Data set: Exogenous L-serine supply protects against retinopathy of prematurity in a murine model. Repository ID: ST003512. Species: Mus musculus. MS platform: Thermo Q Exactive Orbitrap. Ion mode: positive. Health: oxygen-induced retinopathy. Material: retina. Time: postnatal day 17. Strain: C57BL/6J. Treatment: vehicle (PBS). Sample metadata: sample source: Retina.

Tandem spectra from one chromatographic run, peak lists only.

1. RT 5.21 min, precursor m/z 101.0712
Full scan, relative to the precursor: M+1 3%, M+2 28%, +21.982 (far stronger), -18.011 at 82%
{"mz": [88.4565,84.6770,78.3566,78.3263,69.8926,66.5589,62.2973,62.1620,62.0910,61.3625], "I": [70,87,100,56,82,52,54,50,51,52]}

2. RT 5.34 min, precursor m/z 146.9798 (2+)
{"mz": [123.9643,115.5354,100.6455,84.6758,78.3586,69.0341,64.9279,62.2111,60.8382,60.1903], "I": [100,20,19,31,22,57,97,31,23,22]}

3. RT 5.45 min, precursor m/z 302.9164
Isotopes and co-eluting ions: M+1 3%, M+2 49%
{"mz": [223.8854,212.1838,201.9397,133.9942,121.9398,107.9246,88.0221,72.9986,69.8920,62.0916], "I": [7,43,7,8,6,7,100,9,8,6]}

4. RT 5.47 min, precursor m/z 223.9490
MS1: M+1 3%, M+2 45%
{"mz": [223.9485,213.9129,200.9335,120.0775,88.0220,74.0761,72.9986,68.0748,62.0904,62.0277], "I": [12,20,100,4,81,4,6,5,4,4]}

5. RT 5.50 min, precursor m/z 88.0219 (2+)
{"mz": [100.6437,88.0221,78.3553,72.9987,71.9909,62.5676,62.2118,61.6257,60.9675,56.0503], "I": [4,100,3,56,8,3,3,4,3,15]}

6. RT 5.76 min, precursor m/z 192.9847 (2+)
{"mz": [214.4657,169.9695,134.0020,90.0179,88.0220,84.6770,62.9297,61.6280,60.8368,58.3100], "I": [24,100,8,45,16,9,44,12,11,8]}

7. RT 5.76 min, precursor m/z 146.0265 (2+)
{"mz": [100.6440,100.0219,88.4552,86.9902,84.6797,69.8922,61.7605,61.2286,61.0981,58.9958], "I": [29,100,34,31,33,29,27,40,30,77]}

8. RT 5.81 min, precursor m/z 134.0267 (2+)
{"mz": [134.0267,100.6464,88.4573,88.0221,69.8939,69.8684,61.6273,61.2292,61.0112,58.9957], "I": [8,7,6,100,7,7,8,9,9,25]}

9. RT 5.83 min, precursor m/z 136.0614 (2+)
{"mz": [136.0618,119.0355,94.0408,78.3585,69.8949,69.8683,63.8095,62.2129,61.2305,61.0987], "I": [100,15,3,4,4,3,4,4,4,4]}

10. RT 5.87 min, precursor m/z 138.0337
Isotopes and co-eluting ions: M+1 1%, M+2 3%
{"mz": [133.9947,91.0257,80.9129,69.9216,69.8932,64.0909,61.0026], "I": [26,100,20,19,27,22,24]}

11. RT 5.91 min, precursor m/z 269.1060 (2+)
{"mz": [269.1067,138.0492,137.0662,136.0618,120.0389,119.0357,57.0343], "I": [37,2,80,100,3,2,3]}

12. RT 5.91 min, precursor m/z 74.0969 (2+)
{"mz": [88.4606,78.3605,78.3560,74.0970,69.8932,63.9512,62.7045,62.2126,60.8367,59.4277], "I": [9,12,8,100,7,9,8,9,7,10]}

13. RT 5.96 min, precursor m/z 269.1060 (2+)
{"mz": [269.1066,212.8544,137.0662,136.0618,120.0388,119.0354,57.0342], "I": [37,5,83,100,3,4,3]}

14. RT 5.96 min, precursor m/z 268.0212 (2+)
{"mz": [212.8350,137.0457,136.0617,119.0354], "I": [3,3,100,3]}

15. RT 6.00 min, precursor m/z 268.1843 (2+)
{"mz": [213.3189,137.0456,136.0617,119.0349,57.0342], "I": [3,3,100,3,2]}

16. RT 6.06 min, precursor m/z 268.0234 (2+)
{"mz": [212.8377,137.0456,136.0618,119.0356], "I": [4,2,100,3]}

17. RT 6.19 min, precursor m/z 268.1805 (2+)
{"mz": [212.8300,137.0457,136.0617,119.0357,57.0341], "I": [4,3,100,4,3]}

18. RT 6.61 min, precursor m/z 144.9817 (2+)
{"mz": [157.2570,133.9949,121.9662,115.5373,88.4592,62.9297,62.2120,61.6274,61.4945,56.8687], "I": [11,12,98,11,13,100,14,11,15,10]}

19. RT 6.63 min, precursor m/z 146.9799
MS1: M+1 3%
{"mz": [123.9645,99.0378,97.0113,74.9722,69.9661,69.0341,64.9279,59.9983], "I": [100,18,18,17,20,55,82,20]}

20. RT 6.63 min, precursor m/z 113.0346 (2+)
{"mz": [113.0348,100.6450,96.0084,95.0247,78.3577,70.0294,62.2131,61.4954,60.3195,60.0611], "I": [100,6,44,5,6,89,4,5,4,4]}

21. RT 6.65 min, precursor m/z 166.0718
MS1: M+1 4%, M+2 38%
{"mz": [166.0720,133.9183,82.9529,80.9067,69.9667,69.8929,62.0910,59.0516], "I": [100,7,8,7,9,12,7,11]}

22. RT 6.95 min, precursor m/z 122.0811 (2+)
{"mz": [104.0715,100.6441,88.4583,84.6798,78.3542,69.8911,62.2128,60.8356,57.0345,56.0503], "I": [63,49,53,68,51,50,66,51,56,100]}

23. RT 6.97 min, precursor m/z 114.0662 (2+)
{"mz": [133.9937,114.0664,100.6447,86.0719,84.6778,79.0549,78.3558,63.8109,62.7062,62.2970], "I": [6,100,5,9,7,6,6,6,6,6]}

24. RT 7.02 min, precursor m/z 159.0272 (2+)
{"mz": [159.0271,100.6477,88.4605,84.6774,78.3591,78.3267,69.8946,65.3810,61.2310,58.6798], "I": [100,26,28,28,42,26,38,31,28,28]}

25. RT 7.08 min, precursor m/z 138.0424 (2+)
{"mz": [120.0393,111.0388,110.0351,95.0438,88.4589,83.0436,62.7310,62.2124,56.0331,55.0299], "I": [96,100,29,70,20,25,20,22,32,45]}

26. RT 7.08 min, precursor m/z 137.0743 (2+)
{"mz": [119.0352,112.0511,110.0351,94.0404,92.0246,84.6780,82.0405,67.0297,62.2125,55.0298], "I": [72,8,100,47,9,8,26,16,10,41]}

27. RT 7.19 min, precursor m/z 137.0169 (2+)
{"mz": [119.0353,110.0352,94.0404,92.0247,88.4566,84.6764,82.0406,78.3589,67.0298,55.0298], "I": [75,100,56,12,9,11,41,9,14,49]}

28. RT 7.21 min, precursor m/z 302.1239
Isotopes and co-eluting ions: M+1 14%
{"mz": [232.8634,216.9878,216.9675,137.0457,133.9962,127.9132,69.8926,69.0112,61.8952,56.9869], "I": [37,38,67,100,54,34,68,48,38,67]}

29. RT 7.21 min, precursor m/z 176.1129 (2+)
{"mz": [176.1133,140.0785,129.1047,114.0726,111.0812,101.0696,100.0936,84.6769,61.6272,60.7060], "I": [5,4,100,3,18,3,3,3,4,3]}

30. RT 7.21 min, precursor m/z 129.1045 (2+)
{"mz": [129.1047,111.0814,101.0696,100.0938,98.0782,84.6781,78.3566,62.2119,62.0922,57.0528], "I": [100,60,11,10,11,6,5,5,5,6]}

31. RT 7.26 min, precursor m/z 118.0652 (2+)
{"mz": [134.0015,118.0650,115.5413,105.0452,95.0497,88.4608,84.6782,69.8940,62.2121,61.2310], "I": [32,100,33,31,79,32,35,36,41,32]}

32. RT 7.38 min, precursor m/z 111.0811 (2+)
{"mz": [111.0814,101.0698,88.4597,84.6777,78.3577,62.7057,62.2124,61.6263,60.8380,58.3089], "I": [100,85,23,26,25,24,30,30,23,24]}

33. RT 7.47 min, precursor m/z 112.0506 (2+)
{"mz": [115.5386,112.0508,100.6455,95.0245,94.0404,78.3585,69.0455,61.2300,58.8024,58.6785], "I": [3,100,4,36,6,3,13,6,3,3]}

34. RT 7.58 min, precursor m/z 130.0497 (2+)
{"mz": [130.0500,115.5379,84.6798,84.0449,78.3569,78.3271,61.6278,60.7071,57.0704,56.0503], "I": [7,5,5,100,9,5,6,6,8,12]}

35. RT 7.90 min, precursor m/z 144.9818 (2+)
{"mz": [134.0012,121.9663,84.6762,78.3609,69.8951,65.0916,63.5324,62.9299,62.4331,62.2137], "I": [18,99,15,15,19,15,16,100,16,17]}

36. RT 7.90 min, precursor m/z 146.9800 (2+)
{"mz": [157.2548,123.9647,88.4577,84.6765,78.3581,69.0341,64.9278,63.1165,62.2109,59.4275], "I": [28,89,36,40,46,59,100,32,29,27]}

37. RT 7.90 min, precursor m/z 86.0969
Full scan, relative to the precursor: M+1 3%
{"mz": [86.0968,79.9236,69.9185,69.8931,62.9781,62.0913,56.9879], "I": [100,24,30,41,27,38,30]}

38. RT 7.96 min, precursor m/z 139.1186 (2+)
{"mz": [115.5366,92.1106,88.4588,78.3581,78.3274,69.8933,67.4632,62.2110,61.6279,60.7070], "I": [18,100,18,24,16,21,19,17,16,18]}

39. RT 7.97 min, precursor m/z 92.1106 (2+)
{"mz": [92.1105,88.4594,84.6803,82.3329,78.3594,64.0916,62.8410,61.4941,59.6793,56.0129], "I": [100,57,58,45,75,52,61,55,51,46]}

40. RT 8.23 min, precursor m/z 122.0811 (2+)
{"mz": [104.0704,100.6467,88.4579,84.6786,78.3561,62.2120,61.6262,60.4490,60.4460,56.0501], "I": [41,39,33,37,48,43,47,31,37,100]}

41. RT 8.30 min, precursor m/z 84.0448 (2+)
{"mz": [88.4589,84.0449,78.3559,74.1671,65.5251,62.7287,62.4325,62.2133,58.5565,56.0502], "I": [6,100,4,4,5,4,4,4,4,82]}

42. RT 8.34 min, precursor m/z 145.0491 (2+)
{"mz": [133.9970,121.9665,115.5430,99.0445,95.0135,85.0290,78.3577,62.9298,62.2135,60.5768], "I": [24,100,29,40,29,59,28,90,34,25]}

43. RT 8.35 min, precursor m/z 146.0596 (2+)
{"mz": [157.2636,118.0653,91.0545,88.4606,78.3603,69.8925,67.7664,62.2128,61.3619,61.0984], "I": [25,100,62,23,21,21,22,27,23,24]}

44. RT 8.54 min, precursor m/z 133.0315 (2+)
{"mz": [133.0318,87.1005,87.0268,78.3564,69.8925,64.8027,62.1617,61.0113,60.4481,58.9958], "I": [24,9,95,13,14,9,10,100,9,19]}

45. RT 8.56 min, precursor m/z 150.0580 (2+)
{"mz": [150.0580,133.0320,104.0531,102.0553,88.4577,87.0267,74.0607,74.0243,61.0113,56.0501], "I": [7,35,59,13,3,9,6,6,81,100]}

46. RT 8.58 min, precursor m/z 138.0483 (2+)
{"mz": [138.0492,133.9910,91.0402,84.6794,78.3580,69.8926,63.0181,62.2129,60.3176,57.8233], "I": [32,25,100,30,36,28,87,37,29,24]}

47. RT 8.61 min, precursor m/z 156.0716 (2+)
{"mz": [138.0483,109.0636,107.0654,88.4576,78.3583,78.0677,63.0180,62.2980,62.0891,60.0572], "I": [34,56,10,6,7,7,65,6,6,100]}

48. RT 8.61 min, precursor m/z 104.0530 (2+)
{"mz": [62.9297,62.2108,61.0113,56.0501], "I": [17,2,100,35]}

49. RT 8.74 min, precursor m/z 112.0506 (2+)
{"mz": [112.0507,95.0244,94.0403,78.3552,71.0246,69.0453,68.0137,67.0297,62.1613,52.0190], "I": [100,32,5,1,1,15,3,3,1,2]}

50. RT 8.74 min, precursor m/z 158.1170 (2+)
{"mz": [158.1174,100.6463,84.6821,78.3575,62.2133,61.8938,60.3180,60.0573,57.8247,56.7507], "I": [100,9,8,9,10,10,8,12,10,8]}

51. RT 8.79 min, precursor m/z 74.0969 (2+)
{"mz": [88.4600,85.0699,78.3566,78.3269,74.0970,69.8946,64.9464,61.2290,59.0527,57.0455], "I": [10,8,10,11,100,8,8,12,8,8]}

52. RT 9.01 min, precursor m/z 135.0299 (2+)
{"mz": [153.0405,88.4579,84.6748,80.0252,78.3581,78.3540,77.8080,63.2534,62.2119,62.0924], "I": [100,29,31,35,26,24,26,47,32,26]}

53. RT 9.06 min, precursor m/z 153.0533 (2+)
{"mz": [136.0331,129.0485,128.0451,111.0383,110.0350,88.4582,84.6782,78.3579,69.8942,62.2112], "I": [60,87,60,85,60,67,64,100,80,100]}

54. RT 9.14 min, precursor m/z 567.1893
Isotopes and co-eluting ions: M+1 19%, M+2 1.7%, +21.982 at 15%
{"mz": [466.8442,369.3777,284.0976,209.8666,209.8416,153.0403,152.0565,121.9327,69.8934,54.0328], "I": [10,10,16,100,37,14,46,9,11,10]}

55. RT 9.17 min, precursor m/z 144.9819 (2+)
{"mz": [157.2597,133.9948,121.9667,115.5355,100.6448,88.4570,88.3995,84.6781,62.9297,61.0984], "I": [24,31,99,26,25,25,23,23,100,24]}

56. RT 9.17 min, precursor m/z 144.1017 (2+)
{"mz": [144.1018,133.9974,100.6479,84.6779,84.0813,78.3592,78.3277,66.5574,62.2112,58.0658], "I": [100,7,10,7,16,11,7,7,11,32]}

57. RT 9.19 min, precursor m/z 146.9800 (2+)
{"mz": [123.9642,84.6778,69.8927,69.0340,64.9277,63.8105,63.6713,62.7044,62.5678,62.0911], "I": [100,57,64,100,99,44,41,60,42,43]}

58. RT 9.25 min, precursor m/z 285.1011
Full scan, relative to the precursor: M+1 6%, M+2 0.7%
{"mz": [212.1791,212.1538,156.8515,154.0443,153.0611,153.0403,152.0566,133.9966,69.8937,59.9338], "I": [45,68,16,27,97,31,100,16,23,15]}

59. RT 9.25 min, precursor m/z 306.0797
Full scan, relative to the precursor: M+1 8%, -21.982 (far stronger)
{"mz": [306.0799,215.2355,174.0386,133.9937,103.9941,69.8933,67.0090,62.0895], "I": [46,36,100,12,10,18,11,13]}

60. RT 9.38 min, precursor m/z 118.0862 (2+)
{"mz": [118.0864,59.0736,58.0658], "I": [100,45,74]}

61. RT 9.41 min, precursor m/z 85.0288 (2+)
{"mz": [85.0289,82.1291,78.3553,69.8914,63.1155,62.1624,61.6267,60.4474,59.4263,57.0342], "I": [100,3,3,3,3,3,4,4,3,16]}

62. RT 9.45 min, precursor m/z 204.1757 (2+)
{"mz": [145.0494,144.1012,85.0289,60.0814,57.0342], "I": [14,3,100,23,3]}

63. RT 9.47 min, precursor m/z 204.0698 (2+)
{"mz": [145.0494,144.1017,85.0289,60.0814,57.0341], "I": [13,3,100,23,3]}

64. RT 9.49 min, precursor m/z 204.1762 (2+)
{"mz": [145.0495,144.1019,85.0289,60.0814,57.0342], "I": [13,2,100,21,3]}

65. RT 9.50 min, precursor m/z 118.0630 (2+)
{"mz": [59.0736,58.0658], "I": [65,100]}

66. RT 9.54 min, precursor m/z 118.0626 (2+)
{"mz": [59.0736,58.0658], "I": [66,100]}

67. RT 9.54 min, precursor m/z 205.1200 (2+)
{"mz": [214.5385,146.0528,145.1052,145.0494,86.0323,85.0289,62.2114,61.0847,60.0814,57.0342], "I": [3,16,4,8,70,100,2,11,24,4]}

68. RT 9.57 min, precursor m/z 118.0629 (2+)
{"mz": [59.0736,58.0658], "I": [64,100]}

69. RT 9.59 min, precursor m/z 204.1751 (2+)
{"mz": [145.0495,144.1019,85.0289,60.0814,57.0342], "I": [13,2,100,19,4]}

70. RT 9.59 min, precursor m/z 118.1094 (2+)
{"mz": [59.0736,58.0658], "I": [69,100]}

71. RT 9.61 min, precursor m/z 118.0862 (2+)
{"mz": [118.0864,59.0736,58.0658], "I": [100,47,71]}

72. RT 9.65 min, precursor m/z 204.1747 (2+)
{"mz": [215.9143,145.0497,85.0289,60.0814,57.0343], "I": [3,11,100,20,3]}

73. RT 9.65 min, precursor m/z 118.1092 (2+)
{"mz": [72.0815,59.0736,58.0658], "I": [5,67,100]}

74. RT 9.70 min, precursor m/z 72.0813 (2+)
{"mz": [72.0814,57.0580,56.0501,55.0549,53.0392], "I": [68,42,11,100,6]}

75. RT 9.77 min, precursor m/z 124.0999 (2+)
{"mz": [100.6472,84.6772,78.3584,77.0918,70.7783,69.8952,65.5236,64.5161,62.7032,59.0682], "I": [7,6,8,100,6,5,5,5,5,38]}

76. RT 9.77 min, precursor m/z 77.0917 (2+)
{"mz": [77.0918,61.0651,60.0572,59.0683,57.0527], "I": [42,30,5,100,4]}

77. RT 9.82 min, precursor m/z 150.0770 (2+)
{"mz": [157.2631,150.0775,134.0009,84.6776,78.3574,69.8939,61.6288,61.6258,60.8378,60.7074], "I": [11,100,9,11,12,12,10,12,12,10]}

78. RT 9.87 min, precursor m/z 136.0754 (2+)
{"mz": [136.0755,119.0493,118.0653,107.0499,91.0547,88.4575,84.6749,65.0392,62.2959,62.2119], "I": [25,24,2,6,100,2,2,8,2,2]}

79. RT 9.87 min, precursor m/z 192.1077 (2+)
{"mz": [214.9942,174.0846,156.0737,145.0994,130.0672,127.0760,101.0698,98.0780,84.6758,62.2108], "I": [6,54,21,100,33,22,27,59,7,5]}

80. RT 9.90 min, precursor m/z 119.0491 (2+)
{"mz": [119.0494,91.0547,84.6769,78.3576,73.0847,65.0392,60.0770,59.0691,58.0657,56.0582], "I": [25,100,5,5,15,26,5,9,8,5]}

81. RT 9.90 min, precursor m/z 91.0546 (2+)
{"mz": [91.0547,88.4598,84.6740,78.3572,65.0392,63.8108,62.2972,62.2113,61.8934,59.3015], "I": [100,10,8,11,49,10,8,11,9,8]}

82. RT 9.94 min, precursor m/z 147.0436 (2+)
{"mz": [147.0436,123.9646,119.0494,91.0547,84.6753,78.3580,69.0342,65.0391,64.9279,62.2111], "I": [28,28,100,63,21,15,27,28,20,17]}

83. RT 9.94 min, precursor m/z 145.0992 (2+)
{"mz": [145.0994,133.9939,127.0764,121.9664,100.6465,98.0782,84.6747,69.8922,62.9297,61.6265], "I": [23,12,21,41,13,100,11,15,32,16]}

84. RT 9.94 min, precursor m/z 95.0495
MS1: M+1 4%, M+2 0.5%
{"mz": [95.0497,69.8936,62.0904,59.9343], "I": [100,15,13,12]}

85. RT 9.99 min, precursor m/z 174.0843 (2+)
{"mz": [157.2657,156.0739,130.0676,127.0761,101.0698,100.6481,84.6758,78.3568,78.3288,69.8931], "I": [11,24,100,35,66,11,16,12,10,13]}

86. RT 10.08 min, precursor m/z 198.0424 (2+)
{"mz": [214.7889,198.0425,152.0376,133.9953,78.3575,70.0658,69.8919,62.2128,61.8925,60.4472], "I": [20,13,100,11,12,32,13,9,10,10]}

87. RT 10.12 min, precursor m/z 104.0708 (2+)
{"mz": [104.0709,62.9297,58.0658], "I": [6,3,100]}

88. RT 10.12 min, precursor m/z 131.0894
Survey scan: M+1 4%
{"mz": [131.0900,85.0846,84.0815,69.8941,62.9090,57.0538], "I": [10,100,23,6,5,7]}

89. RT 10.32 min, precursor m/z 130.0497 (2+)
{"mz": [130.0494,84.6779,84.0813,84.0449,78.3564,69.8901,62.2128,61.4936,59.3021,56.0502], "I": [3,4,100,44,4,5,4,3,4,15]}

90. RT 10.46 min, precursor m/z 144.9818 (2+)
{"mz": [157.2566,121.9664,78.3586,66.8582,62.9297,62.8410,62.2976,62.2113,61.0983,58.4323], "I": [14,89,16,16,100,15,16,17,14,14]}

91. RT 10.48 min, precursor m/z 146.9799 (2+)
{"mz": [157.2590,123.9644,88.4612,84.6799,78.3589,78.3275,69.8937,69.0342,64.9279,62.7076], "I": [23,96,28,28,41,23,29,68,100,31]}

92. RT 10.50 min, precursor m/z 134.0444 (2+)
{"mz": [116.0341,91.6863,88.0398,84.6776,78.3902,78.3591,74.0242,69.8941,62.2136,60.5768], "I": [4,4,48,4,4,4,100,5,4,4]}

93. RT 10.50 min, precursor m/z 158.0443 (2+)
{"mz": [116.0345,112.0868,99.0080,88.0398,74.0243,71.0135,70.0656,70.0293,69.8927,60.0449], "I": [6,9,17,100,7,5,12,17,6,23]}

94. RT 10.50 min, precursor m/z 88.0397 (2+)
{"mz": [89.7865,88.0398,84.6785,78.3572,70.0658,62.5682,62.2126,61.8940,60.7062,60.3186], "I": [8,100,11,12,8,11,9,8,9,11]}

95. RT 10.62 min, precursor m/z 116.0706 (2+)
{"mz": [116.0708,70.0657], "I": [8,100]}

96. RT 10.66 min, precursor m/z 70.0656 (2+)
{"mz": [70.0657,68.0500], "I": [100,2]}

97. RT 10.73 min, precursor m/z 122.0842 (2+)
{"mz": [122.0844,75.0761], "I": [9,100]}

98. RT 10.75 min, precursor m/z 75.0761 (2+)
{"mz": [78.3579,75.0762,73.0605], "I": [1,100,2]}

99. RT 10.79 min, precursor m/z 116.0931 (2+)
{"mz": [70.0657], "I": [100]}

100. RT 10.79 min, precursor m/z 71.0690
{"mz": [71.0690,69.0534,67.9978,64.5174,61.4950], "I": [100,1,1,1,1]}

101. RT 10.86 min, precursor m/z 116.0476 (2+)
{"mz": [70.0657], "I": [100]}

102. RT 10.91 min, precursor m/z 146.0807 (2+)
{"mz": [146.0808,115.5415,100.0761,88.4581,84.6769,78.3598,78.3274,69.8935,63.3922,61.0973], "I": [27,21,100,16,19,19,22,16,17,17]}

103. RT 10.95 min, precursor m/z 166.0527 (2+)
{"mz": [115.5414,102.0561,84.6759,78.3590,75.0270,74.0242,64.5158,62.2111,61.6260,56.0502], "I": [16,19,25,20,25,100,19,19,17,61]}

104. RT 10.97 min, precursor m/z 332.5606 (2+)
{"mz": [662.1396,353.8181,211.7721,211.7465,136.0611,133.9911,123.0550,84.6760,62.2101,62.0287], "I": [27,27,100,73,62,27,63,39,40,29]}

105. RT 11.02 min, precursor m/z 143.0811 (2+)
{"mz": [143.0815,97.0764,88.4587,84.6755,78.3567,68.0501,64.5167,61.6270,60.7058,56.0501], "I": [70,100,7,9,10,58,7,7,8,13]}

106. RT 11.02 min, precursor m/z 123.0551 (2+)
{"mz": [123.0553,100.6495,96.0447,88.4593,84.6771,80.0500,78.3608,69.8941,63.2539,62.2111], "I": [100,9,17,8,9,57,9,8,8,8]}

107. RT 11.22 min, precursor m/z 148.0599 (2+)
{"mz": [130.0498,115.5363,102.0553,100.6464,84.6736,84.0449,79.5313,62.7049,60.8366,56.0503], "I": [8,5,21,3,4,100,4,5,4,16]}

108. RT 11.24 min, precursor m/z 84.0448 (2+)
{"mz": [84.0449,78.3587,69.8951,64.6592,62.2112,56.0502], "I": [100,3,2,2,2,86]}

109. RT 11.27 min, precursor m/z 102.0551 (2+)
{"mz": [88.4580,85.0290,84.6775,84.0449,82.1297,78.3584,78.3540,69.8912,63.3930,56.0502], "I": [4,5,4,100,3,3,3,3,3,86]}

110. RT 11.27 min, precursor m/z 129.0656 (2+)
{"mz": [129.0657,100.6463,84.6753,83.0609,78.3568,69.8938,62.7064,62.2111,60.9662,59.0520], "I": [22,8,13,100,10,7,8,8,7,7]}

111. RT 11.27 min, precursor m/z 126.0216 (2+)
{"mz": [126.0220,108.9960,108.0115,84.6748,78.3572,69.8931,62.7299,62.2107,61.2284,57.5226], "I": [100,5,72,6,6,6,4,5,5,3]}

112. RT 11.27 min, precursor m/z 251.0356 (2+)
{"mz": [213.2442,213.2217,126.0220,108.0118,100.6436,88.4573,78.3571,62.2119,60.4461,59.0519], "I": [3,9,100,5,3,3,3,3,3,3]}

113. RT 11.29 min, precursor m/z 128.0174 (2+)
{"mz": [128.0176,110.0155,110.0075,100.6471,78.3593,69.8930,66.5573,62.2127,60.9668,58.9263], "I": [100,9,64,6,7,9,6,7,7,6]}

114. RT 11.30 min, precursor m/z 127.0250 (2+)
{"mz": [133.9958,127.0262,109.0158,84.6771,78.3879,78.3570,69.8938,62.2105,62.0915,61.6261], "I": [19,100,69,18,11,23,13,17,12,13]}

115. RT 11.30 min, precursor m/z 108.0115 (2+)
{"mz": [100.6480,88.4616,84.6778,84.6402,78.3566,64.0918,63.8103,63.3912,62.2109,60.1259], "I": [69,64,100,96,78,77,80,83,65,69]}

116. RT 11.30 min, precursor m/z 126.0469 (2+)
{"mz": [108.9956,108.0117,100.6447,96.1872,84.6751,78.3595,78.3551,63.8119,62.5681,59.9332], "I": [8,100,5,5,6,5,5,5,8,6]}

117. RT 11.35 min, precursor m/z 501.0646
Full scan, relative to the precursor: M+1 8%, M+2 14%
{"mz": [435.8708,427.4260,376.0507,251.0365,144.0840,126.0219,108.0119,69.8937,64.0920,58.0048], "I": [7,8,22,65,6,100,14,10,10,8]}

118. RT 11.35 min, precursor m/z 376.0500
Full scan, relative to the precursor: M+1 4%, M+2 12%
{"mz": [362.2149,215.1900,126.0217,110.9883,69.8934], "I": [26,100,34,25,33]}
